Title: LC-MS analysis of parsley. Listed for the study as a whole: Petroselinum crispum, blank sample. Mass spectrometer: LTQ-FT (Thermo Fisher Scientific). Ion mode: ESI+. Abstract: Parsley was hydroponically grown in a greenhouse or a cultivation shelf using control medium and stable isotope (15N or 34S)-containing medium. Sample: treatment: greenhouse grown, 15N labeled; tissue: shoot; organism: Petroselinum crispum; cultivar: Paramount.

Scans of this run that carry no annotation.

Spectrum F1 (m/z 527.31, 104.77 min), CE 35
**LARGE, > 50 %** 393.19

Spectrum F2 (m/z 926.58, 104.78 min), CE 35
**LARGE, > 50 %** 532.31, 791.91, 881.89, 882.71, 909.04, 926.62
**MEDIUM, 15–50 %** 397.23, 442.55, 501.27, 504.85, 557.79, 616.90, 620.46, 689.40, 779.62, 806.69, 826.64, 868.80

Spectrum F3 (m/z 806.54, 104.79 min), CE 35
**LARGE, > 50 %** 560.56, 717.84, 745.90, 746.61, 748.44, 770.40, 787.65, 788.50
**MEDIUM, 15–50 %** 391.39, 449.58, 472.35, 479.34, 506.26, 513.96, 530.35, 590.88, 617.56, 662.20, 690.43, 706.59, 774.80, 789.52

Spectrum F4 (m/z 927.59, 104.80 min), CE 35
**LARGE, > 50 %** 869.87
**MEDIUM, 15–50 %** 309.41, 699.75, 741.69, 839.83, 865.89, 867.60, 883.80, 893.43, 895.26, 909.47
**SMALL, ≤ 15 %** 499.13, 646.50, 651.54, 671.90, 689.29, 727.07, 739.89, 775.59, 783.67, 791.88, 927.93

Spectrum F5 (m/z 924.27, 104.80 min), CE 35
**LARGE, > 50 %** 489.29, 722.26, 866.34, 894.37, 905.36
**MEDIUM, 15–50 %** 324.28, 506.40, 522.43, 550.61, 628.26, 634.20, 641.48, 653.13, 760.56, 770.51, 778.10, 789.53, 790.70, 849.74, 852.18, 880.70, 906.37

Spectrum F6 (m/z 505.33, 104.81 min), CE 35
**LARGE, > 50 %** 445.35, 447.26, 487.39
**MEDIUM, 15–50 %** 345.13, 405.29, 417.26, 431.27, 443.43
**SMALL, ≤ 15 %** 269.24, 283.26, 299.00, 319.17, 339.34, 357.17, 361.23, 373.28, 375.24, 389.25, 403.25, 459.23, 460.22, 469.38

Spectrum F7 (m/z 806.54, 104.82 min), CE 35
**LARGE, > 50 %** 746.65, 748.46, 788.61
**MEDIUM, 15–50 %** 271.31, 418.66, 421.51, 431.48, 526.51, 605.45, 620.58, 632.92, 676.46, 702.66, 715.94, 732.39, 742.62, 745.47, 757.39, 762.64, 774.43, 787.51, 789.59

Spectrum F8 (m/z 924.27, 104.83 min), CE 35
**LARGE, > 50 %** 867.70, 907.67
**MEDIUM, 15–50 %** 361.41, 503.38, 593.23, 597.78, 610.24, 618.41, 640.74, 647.33, 705.55, 761.58, 791.33, 807.67, 862.52, 864.21, 889.34
**SMALL, ≤ 15 %** 457.28, 561.23, 650.99, 879.69, 924.44

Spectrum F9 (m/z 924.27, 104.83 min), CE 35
**LARGE, > 50 %** 908.81
**MEDIUM, 15–50 %** 625.15, 726.41, 792.59, 867.76, 868.97, 881.78, 890.94, 899.13, 911.17
**SMALL, ≤ 15 %** 352.23, 471.33, 520.32, 571.47, 758.94, 761.93, 764.36, 775.51, 791.26

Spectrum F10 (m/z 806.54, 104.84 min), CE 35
**LARGE, > 50 %** 747.43, 789.81
**MEDIUM, 15–50 %** 383.15, 458.78, 519.55, 553.51, 561.41, 564.79, 573.68, 591.49, 605.18, 649.44, 675.34, 707.19, 719.47, 731.22, 733.39, 745.65, 749.04, 749.72, 759.44, 789.15

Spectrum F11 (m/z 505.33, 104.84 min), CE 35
**LARGE, > 50 %** 447.42, 489.35
**MEDIUM, 15–50 %** 375.27, 377.36, 419.27, 433.25, 445.39, 449.29, 471.42
**SMALL, ≤ 15 %** 256.20, 271.32, 296.49, 307.26, 335.25, 345.22, 363.32, 393.44, 403.37, 405.42, 407.20, 461.32, 475.33

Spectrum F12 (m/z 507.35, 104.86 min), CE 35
**LARGE, > 50 %** 447.45, 489.36
**MEDIUM, 15–50 %** 296.08, 341.25, 405.34, 419.32, 449.31
**SMALL, ≤ 15 %** 269.21, 271.24, 285.32, 321.19, 349.34, 375.19, 389.27, 393.34, 407.39, 433.25, 445.35, 461.29, 463.29, 471.39, 507.54

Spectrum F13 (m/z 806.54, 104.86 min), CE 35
**LARGE, > 50 %** 747.35, 789.50
**MEDIUM, 15–50 %** 591.32, 593.39, 617.63, 631.45, 633.43, 645.78, 677.49, 691.53, 719.37, 733.36, 749.48, 761.54, 788.70
**SMALL, ≤ 15 %** 461.62, 501.50, 505.32, 547.16, 551.35, 643.60, 689.56

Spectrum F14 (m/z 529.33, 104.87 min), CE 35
**LARGE, > 50 %** 393.29
**MEDIUM, 15–50 %** 395.22
**SMALL, ≤ 15 %** 392.66, 394.44

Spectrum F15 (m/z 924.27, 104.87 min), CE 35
**LARGE, > 50 %** 867.49, 907.85
**MEDIUM, 15–50 %** 483.50, 496.37, 497.69, 527.68, 597.63, 604.07, 660.35, 693.70, 703.33, 713.67, 781.81, 827.82, 863.66, 879.64, 906.78
**SMALL, ≤ 15 %** 385.66, 637.48, 698.20, 761.29, 822.57

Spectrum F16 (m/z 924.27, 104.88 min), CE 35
**LARGE, > 50 %** 462.30, 476.16, 577.38, 584.31, 712.21, 778.30, 785.90, 866.75, 868.88, 908.72
**MEDIUM, 15–50 %** 367.40, 596.61, 726.43, 792.41, 830.63, 865.71, 882.63

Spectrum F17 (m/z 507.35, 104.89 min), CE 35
**LARGE, > 50 %** 447.36, 489.37
**MEDIUM, 15–50 %** 405.41, 407.45, 419.31, 449.34
**SMALL, ≤ 15 %** 269.37, 271.04, 296.40, 323.18, 351.32, 355.17, 377.17, 389.29, 391.31, 393.31, 403.28, 433.08, 445.50, 461.30, 463.32, 471.41

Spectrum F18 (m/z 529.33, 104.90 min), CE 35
**LARGE, > 50 %** 393.25
**MEDIUM, 15–50 %** 395.17

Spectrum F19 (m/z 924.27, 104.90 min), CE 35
**LARGE, > 50 %** 796.60, 826.26, 838.70, 862.77, 867.45, 868.52, 908.93
**MEDIUM, 15–50 %** 629.59, 652.32, 665.62, 702.62, 749.07, 777.46, 792.56, 823.61, 836.85, 852.54, 863.84, 882.81, 894.51, 898.24
**SMALL, ≤ 15 %** 880.39

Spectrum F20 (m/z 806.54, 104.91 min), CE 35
**LARGE, > 50 %** 747.47, 789.55
**MEDIUM, 15–50 %** 377.31, 497.37, 559.64, 561.49, 575.55, 593.14, 609.51, 645.37, 675.51, 687.39, 703.61, 707.45, 720.30, 733.38, 749.05, 749.72, 757.53, 765.06, 771.82, 788.94

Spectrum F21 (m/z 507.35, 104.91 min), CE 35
**LARGE, > 50 %** 448.40, 489.86, 490.59
**MEDIUM, 15–50 %** 270.23, 284.33, 336.15, 406.52, 420.15, 434.44, 437.56, 449.33, 472.13, 477.26
**SMALL, ≤ 15 %** 181.20, 239.11, 352.48, 377.13, 390.39, 407.24, 423.33, 450.36, 476.55

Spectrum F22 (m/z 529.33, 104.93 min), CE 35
**LARGE, > 50 %** 393.20, 395.23
**SMALL, ≤ 15 %** 394.51

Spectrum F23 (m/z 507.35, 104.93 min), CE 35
**LARGE, > 50 %** 448.47, 490.47
**MEDIUM, 15–50 %** 227.27, 252.13, 262.19, 268.85, 279.00, 282.45, 283.15, 307.43, 335.23, 374.15, 390.31, 420.47, 426.43, 434.28, 435.19, 450.28, 465.42, 489.79, 491.32, 507.68

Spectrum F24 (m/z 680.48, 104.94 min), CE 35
**LARGE, > 50 %** 662.45
**MEDIUM, 15–50 %** 506.33, 511.28, 546.60, 578.54, 592.63, 620.52, 622.43, 624.52
**SMALL, ≤ 15 %** 206.02, 433.76, 459.26, 496.39, 512.27, 549.68, 590.16, 591.66, 606.52, 629.56, 644.32, 648.29, 663.40

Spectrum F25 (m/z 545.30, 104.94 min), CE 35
**LARGE, > 50 %** 409.13
**MEDIUM, 15–50 %** 411.35, 487.46
**SMALL, ≤ 15 %** 283.11, 294.40, 296.31, 355.27, 410.70, 415.33, 441.42, 443.56, 445.22, 457.38, 471.34, 483.45, 485.26, 499.39, 501.49, 509.15, 526.51, 527.40, 545.48

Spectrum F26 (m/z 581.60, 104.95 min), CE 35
**LARGE, > 50 %** 521.25, 563.33
**MEDIUM, 15–50 %** 265.12, 307.34, 337.39, 351.24, 367.17, 373.27, 377.25, 393.32, 451.36, 493.30, 506.78, 507.47, 523.23, 535.26, 537.40, 564.36, 581.41
**SMALL, ≤ 15 %** 335.18, 363.25, 477.16

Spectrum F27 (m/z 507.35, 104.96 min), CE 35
**LARGE, > 50 %** 490.43
**MEDIUM, 15–50 %** 270.09, 270.91, 284.37, 335.53, 420.47, 446.39, 448.29, 449.12, 450.44, 462.39, 472.73, 477.16, 480.16, 489.72, 491.33
**SMALL, ≤ 15 %** 278.54, 311.22, 347.24, 430.25, 434.06, 478.33

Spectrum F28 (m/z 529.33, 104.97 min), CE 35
**LARGE, > 50 %** 393.24, 394.21, 396.30
**MEDIUM, 15–50 %** 395.26

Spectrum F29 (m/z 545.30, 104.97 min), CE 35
**LARGE, > 50 %** 409.23
**MEDIUM, 15–50 %** 411.14
**SMALL, ≤ 15 %** 294.43, 296.44, 323.07, 389.40, 401.47, 410.42, 413.48, 415.12, 453.29, 457.34, 471.27, 485.38, 487.41, 501.36, 509.31, 526.47, 527.58

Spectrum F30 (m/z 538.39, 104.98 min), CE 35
**LARGE, > 50 %** 281.30, 282.38, 507.23
**MEDIUM, 15–50 %** 299.33, 478.40, 480.18, 482.20, 508.90, 520.35
**SMALL, ≤ 15 %** 283.44, 307.24, 336.34, 406.37, 410.15, 434.14, 450.41, 464.17, 481.12, 489.33, 502.41, 503.40, 506.47
